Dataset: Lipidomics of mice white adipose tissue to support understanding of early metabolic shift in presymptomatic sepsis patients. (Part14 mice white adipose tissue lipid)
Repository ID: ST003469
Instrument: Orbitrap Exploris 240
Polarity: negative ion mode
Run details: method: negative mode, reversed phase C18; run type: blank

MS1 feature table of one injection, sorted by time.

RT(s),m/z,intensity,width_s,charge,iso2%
1266,673.743,3.8e4,10,-,-
1266,497.864,3.5e4,7,-,-
1267,786.779,4.9e4,5,-,-
1267,275.906,3.1e4,22,-,-
1267,391.887,5.2e4,15,-,-
1267,501.859,4.6e4,36,-,-
1267,842.795,4.5e4,11,-,-
1267,702.813,4.5e4,11,-,-
1267,311.944,3.1e4,6,-,-
1268,718.793,5.2e4,9,-,-
1268,227.795,5.0e4,8,-,-
1268,223.902,4.9e4,9,-,-
1268,222.878,4.8e4,9,-,-
1268,213.873,4.8e4,37,-,-
1268,602.809,3.9e4,8,-,-
1268,256.939,3.8e4,8,-,-
1268,377.857,3.8e4,6,-,-
1268,595.726,3.7e4,5,-,-
1268,835.777,3.5e4,5,-,-
1268,342.007,3.3e4,5,-,-
1268,900.761,2.9e4,5,-,-
1268,309.934,2.5e4,7,-,-
1269,566.839,4.7e4,11,-,-
1269,984.728,3.9e4,5,-,-
1269,848.750,3.7e4,13,-,-
1269,395.908,3.4e4,6,-,-
1269,693.791,3.0e4,15,-,-
1269,572.792,2.9e4,7,-,-
1269,870.744,4.0e4,5,-,-
1269,200.940,3.8e4,15,-,-
1269,606.879,2.8e4,9,-,-
1269,216.879,2.2e4,4,-,-
1270,568.771,5.1e4,8,-,-
1270,418.845,5.1e4,15,-,-
1270,634.761,3.7e4,16,-,-
1270,412.852,2.7e4,5,-,-
1271,625.803,4.0e4,24,-,-
1271,699.804,3.3e4,9,-,-
1271,585.820,3.1e4,5,-,-
1271,241.883,2.9e4,9,-,-
1271,858.769,2.7e4,11,-,-
1271,344.864,2.2e4,11,-,-
1271,300.902,3.3e4,18,-,-
1271,254.924,3.2e4,20,-,-
1271,666.780,3.1e4,13,-,-
1271,1046.698,2.9e4,7,-,-
1271,563.833,2.9e4,6,-,-
1272,429.877,4.8e4,18,-,-
1272,820.801,2.6e4,9,-,-
1272,317.916,2.2e4,4,-,-
1273,233.915,5.0e4,10,-,-
1273,541.839,4.5e4,17,-,-
1273,457.876,3.0e4,5,-,-
1273,332.796,2.6e4,7,-,-
1273,790.782,5.2e4,11,-,-
1273,780.762,5.0e4,11,-,-
1273,430.866,3.8e4,7,-,-
1273,498.850,3.7e4,23,-,-
1273,696.796,3.7e4,13,-,-
1273,796.739,3.2e4,8,-,-
1273,623.859,3.0e4,15,-,-
1273,916.739,2.9e4,6,-,-
1273,402.917,2.6e4,6,-,-
1273,630.806,2.2e4,7,-,-
1274,684.827,5.3e4,26,-,-
1274,384.875,4.7e4,20,-,-
1274,836.779,4.1e4,20,-,-
1274,381.859,3.5e4,24,-,-
1274,764.783,3.3e4,5,-,-
1274,904.764,2.8e4,11,-,-
1275,752.815,4.4e4,19,-,-
1275,310.905,2.9e4,28,-,-
1275,826.754,2.7e4,15,-,-
1275,458.861,3.6e4,19,-,-
1275,910.722,3.4e4,9,-,-
1275,232.915,2.7e4,23,-,-
1275,289.948,2.6e4,17,-,-
1276,687.774,4.3e4,45,-,-
1277,427.858,4.7e4,15,-,-
1277,441.892,3.7e4,21,-,-
1277,1040.681,2.9e4,8,-,-
1277,852.753,2.7e4,18,-,-
1277,612.831,2.3e4,4,-,-
1277,598.794,2.5e4,9,-,-
1277,302.874,2.2e4,9,-,-
1278,712.776,5.1e4,15,-,-
1278,690.780,4.5e4,25,-,-
1278,278.908,4.5e4,22,-,-
1278,299.866,4.0e4,25,-,-
1278,972.692,3.3e4,15,-,-
1278,371.840,2.3e4,11,-,-
1278,888.722,2.3e4,3,-,-
1279,966.736,3.9e4,5,-,-
1279,755.761,2.8e4,19,-,-
1279,401.882,2.7e4,11,-,-
1279,574.840,2.6e4,12,-,-
1279,563.832,2.3e4,5,-,-
1279,705.756,2.2e4,5,-,-
1279,571.851,3.5e4,26,-,-
1279,531.841,2.8e4,7,-,-
